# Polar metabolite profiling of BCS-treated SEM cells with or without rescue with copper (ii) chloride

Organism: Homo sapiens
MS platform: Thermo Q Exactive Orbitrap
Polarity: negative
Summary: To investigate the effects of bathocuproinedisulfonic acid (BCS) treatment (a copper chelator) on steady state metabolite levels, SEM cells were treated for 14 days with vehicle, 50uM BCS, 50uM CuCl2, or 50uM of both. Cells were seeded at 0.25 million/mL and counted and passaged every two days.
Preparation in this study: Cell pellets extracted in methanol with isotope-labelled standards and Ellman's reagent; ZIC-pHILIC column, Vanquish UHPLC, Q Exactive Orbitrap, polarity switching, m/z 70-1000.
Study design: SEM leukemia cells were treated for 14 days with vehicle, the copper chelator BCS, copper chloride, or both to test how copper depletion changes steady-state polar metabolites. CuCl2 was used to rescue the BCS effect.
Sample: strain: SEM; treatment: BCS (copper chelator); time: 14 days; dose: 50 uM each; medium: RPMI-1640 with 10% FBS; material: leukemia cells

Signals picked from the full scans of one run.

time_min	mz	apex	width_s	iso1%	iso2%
4.33	226.009	3.9e6	16	-	-
4.33	258.099	2.3e6	7	-	-
4.35	110.991	6.9e7	7	-	-
4.35	395.181	4.5e6	9	-	-
4.35	261.974	4.2e6	7	-	-
4.35	202.987	2.6e6	35	-	-
4.37	394.762	4.7e6	6	-	-
4.38	87.885	1.4e7	28	-	-
4.38	391.177	2.2e6	12	-	-
4.40	258.095	8.8e6	9	-	-
4.40	232.986	3.1e6	15	-	-
4.40	184.023	2.2e6	9	-	-
4.42	87.997	4.4e6	13	-	-
4.42	170.991	3.0e6	7	-	-
4.42	795.940	3.0e6	10	-	-
4.42	214.995	2.9e6	12	-	-
4.42	126.986	2.2e6	28	-	-
4.45	139.989	2.9e7	7	-	-
4.45	200.013	2.3e6	32	-	-
4.45	198.986	2.1e6	34	-	-
4.47	228.978	7.3e6	103	-	-
4.47	257.866	6.5e6	4	-	-
4.47	112.987	4.8e6	80	-	-
4.47	174.002	4.1e6	29	-	-
4.47	394.746	3.5e6	17	-	-
4.47	353.975	3.1e6	13	-	-
4.50	110.991	7.8e7	12	-	-
4.50	122.991	6.6e7	41	9	22
4.50	140.982	2.2e7	19	-	-
4.50	135.986	9.4e6	119	-	-
4.50	259.970	5.1e6	15	-	-
4.50	176.984	2.9e6	9	-	-
4.50	129.019	2.5e6	9	-	-
4.50	259.963	2.4e6	7	-	-
4.50	94.996	2.1e6	34	-	-
4.52	258.004	9.8e6	92	-	-
4.52	394.763	4.9e6	11	-	-
4.52	395.050	2.4e6	7	-	-
4.52	153.993	1.2e7	6	-	-
4.52	154.985	9.7e6	48	-	-
4.52	260.969	5.3e6	6	-	-
4.52	138.968	3.3e6	47	-	-
4.52	88.106	2.1e6	7	-	-
4.55	87.885	1.7e7	10	-	-
4.55	82.996	3.6e6	61	-	-
4.56	395.173	6.5e6	12	-	-
4.57	394.931	7.0e6	15	-	-
4.57	164.018	2.3e6	22	-	-
4.59	153.992	1.1e7	7	-	-
4.59	255.980	3.4e6	15	-	-
4.59	260.007	2.8e6	19	-	-
4.62	229.959	1.4e7	114	-	-
4.62	107.991	8.1e6	124	-	-
4.62	185.969	7.6e6	111	-	-
4.62	177.979	4.9e6	42	-	-
4.62	199.991	4.1e6	17	-	-
4.62	207.982	3.0e6	42	-	-
4.62	214.995	2.7e6	12	-	-
4.62	243.986	2.4e6	7	-	-
4.64	395.172	6.4e6	4	-	-
4.64	122.991	5.5e7	6	-	-
4.64	258.090	1.0e7	4	-	-
4.64	226.009	4.7e6	16	-	-
4.64	398.808	2.2e6	6	-	-
4.64	139.029	2.1e6	38	-	-
4.66	257.970	3.3e7	102	-	-
4.67	152.989	2.0e8	130	-	-
4.67	151.981	9.4e6	52	-	-
4.67	258.000	9.3e6	34	-	-
4.67	212.984	7.2e6	73	-	-
4.67	188.984	3.7e6	29	-	-
4.67	170.991	3.3e6	25	-	-
4.67	88.106	2.2e6	15	-	-
4.69	110.991	7.7e7	12	-	-
4.69	154.985	9.6e6	7	-	-
4.69	232.986	4.2e6	9	-	-
4.72	140.982	2.4e7	44	-	-
4.72	258.088	7.4e6	4	-	-
4.72	263.972	2.3e6	25	-	-
4.74	87.997	5.8e6	25	-	-
4.74	88.107	2.5e6	19	-	-
4.76	212.018	3.0e6	16	-	-
4.76	261.990	2.1e6	7	-	-
4.78	307.022	2.1e6	7	-	-
4.79	110.991	7.2e7	4	-	-
4.79	202.987	3.9e6	71	-	-
4.79	123.986	3.9e6	73	-	-
4.79	228.008	2.4e6	29	-	-
4.81	391.185	2.5e6	7	-	-
4.81	168.984	1.9e7	125	-	-
4.81	171.988	1.7e7	108	-	-
4.81	151.981	9.7e6	31	-	-
4.81	257.868	8.5e6	9	-	-
4.81	394.750	5.0e6	8	-	-
4.81	138.991	4.4e6	34	-	-
4.81	261.974	3.2e6	6	-	-
4.81	120.999	3.1e6	20	-	-
4.81	155.976	3.1e6	16	-	-
4.81	258.026	2.4e6	6	-	-
4.83	258.010	1.1e7	55	-	-
4.84	196.979	4.9e7	112	-	-
4.84	153.992	1.2e7	12	-	-
4.84	822.914	3.5e6	9	-	-
4.84	353.974	2.8e6	16	-	-
4.84	229.016	2.3e6	5	-	-
4.84	94.996	2.3e6	9	-	-
4.86	154.985	1.1e7	31	-	-
4.86	395.174	7.0e6	5	-	-
4.86	234.969	5.6e6	18	-	-
4.86	153.989	3.5e6	9	-	-
4.86	164.018	3.5e6	6	-	-
4.86	226.008	3.4e6	10	-	-
4.86	307.129	2.2e6	4	-	-
4.88	395.050	3.0e6	10	-	-
4.89	110.991	7.1e7	7	-	-
4.89	301.011	5.3e6	9	-	-
4.89	233.977	3.0e6	10	-	-
4.89	246.985	2.9e6	13	-	-
4.89	260.006	2.7e6	6	-	-
4.89	214.995	2.7e6	6	-	-
4.89	171.996	2.1e6	6	-	-
4.91	164.989	4.6e6	122	-	-
4.91	106.996	4.5e6	25	-	-
4.91	207.982	4.1e6	35	-	-
4.91	184.023	3.5e6	22	-	-
4.91	257.865	3.5e6	15	-	-
4.91	168.045	2.8e6	10	-	-
4.93	307.022	2.4e6	6	-	-
4.93	391.180	2.3e6	6	-	-
4.93	795.941	3.0e6	12	-	-
4.93	140.991	2.7e6	6	-	-
4.96	212.018	3.6e6	9	-	-
4.98	171.015	8.5e6	106	-	-
4.98	138.991	4.2e6	29	-	-
4.98	255.984	2.8e6	4	-	-
4.98	247.977	2.3e6	13	-	-
4.98	199.991	2.3e6	9	-	-
5.01	110.991	7.5e7	9	-	-
5.01	232.974	4.1e7	112	-	-
5.01	257.996	2.7e7	112	-	-
5.01	230.981	1.2e7	41	-	-
5.01	153.992	1.2e7	7	-	-
5.03	277.975	7.4e6	99	-	-
5.03	260.969	4.2e6	9	-	-
5.03	198.986	2.4e6	25	-	-
5.05	394.866	2.2e6	7	-	-
5.06	245.982	2.0e7	106	-	-
5.06	391.183	3.5e6	24	-	-
5.06	226.009	3.4e6	12	-	-
5.06	184.023	3.4e6	6	-	-
5.06	398.804	3.1e6	26	-	-
5.06	214.995	2.9e6	25	-	-
5.07	257.937	2.9e6	64	-	-
5.08	170.995	2.7e7	111	-	-
5.08	153.992	1.2e7	6	-	-
5.08	258.096	6.8e6	4	-	-
5.08	164.018	2.5e6	7	-	-
5.10	198.990	2.9e7	114	-	-
5.10	175.010	7.6e6	103	-	-
5.10	394.751	5.8e6	13	-	-
5.10	94.996	3.7e6	16	-	-
5.10	241.974	2.4e6	13	-	-
5.10	243.989	2.1e6	36	-	-
5.13	275.980	7.3e7	115	-	-
5.13	110.991	6.9e7	12	-	-
5.13	260.988	4.6e7	112	-	-
5.13	139.989	3.3e7	39	-	-
5.13	255.982	3.5e6	55	-	-
5.13	170.991	3.1e6	16	-	-
5.13	233.977	2.9e6	7	-	-
5.13	154.996	2.9e6	15	-	-
5.13	139.029	2.2e6	31	-	-
5.15	394.881	3.5e6	22	-	-
5.15	394.992	1.6e7	6	-	-
5.15	147.030	7.8e6	13	-	-
5.15	87.996	6.4e6	6	-	-
5.15	259.970	4.8e6	10	-	-
5.15	124.987	3.4e6	83	-	-
5.17	394.924	1.6e7	51	-	-
5.17	306.949	2.8e6	70	-	-
5.18	261.980	3.4e7	113	-	-
5.18	233.982	3.2e7	110	-	-
5.18	352.971	1.4e7	107	-	-
5.18	232.993	5.0e6	4	-	-
5.18	184.023	3.0e6	15	-	-
5.20	398.958	8.6e6	50	-	-
5.20	259.977	3.1e8	117	-	-
5.20	242.982	2.1e7	112	-	-
5.20	199.983	1.8e7	109	-	-
5.20	217.987	1.6e7	105	-	-
5.20	244.974	1.3e7	106	-	-
5.20	275.972	7.0e6	102	-	-
5.20	189.992	6.2e6	80	-	-
5.20	226.009	4.4e6	9	-	-
5.20	138.968	4.1e6	48	-	-
5.20	262.989	2.4e6	6	-	-
5.20	275.013	2.4e6	12	-	-
5.23	227.005	2.2e7	113	-	-
5.23	216.979	1.3e7	108	-	-
5.23	153.992	1.1e7	7	-	-
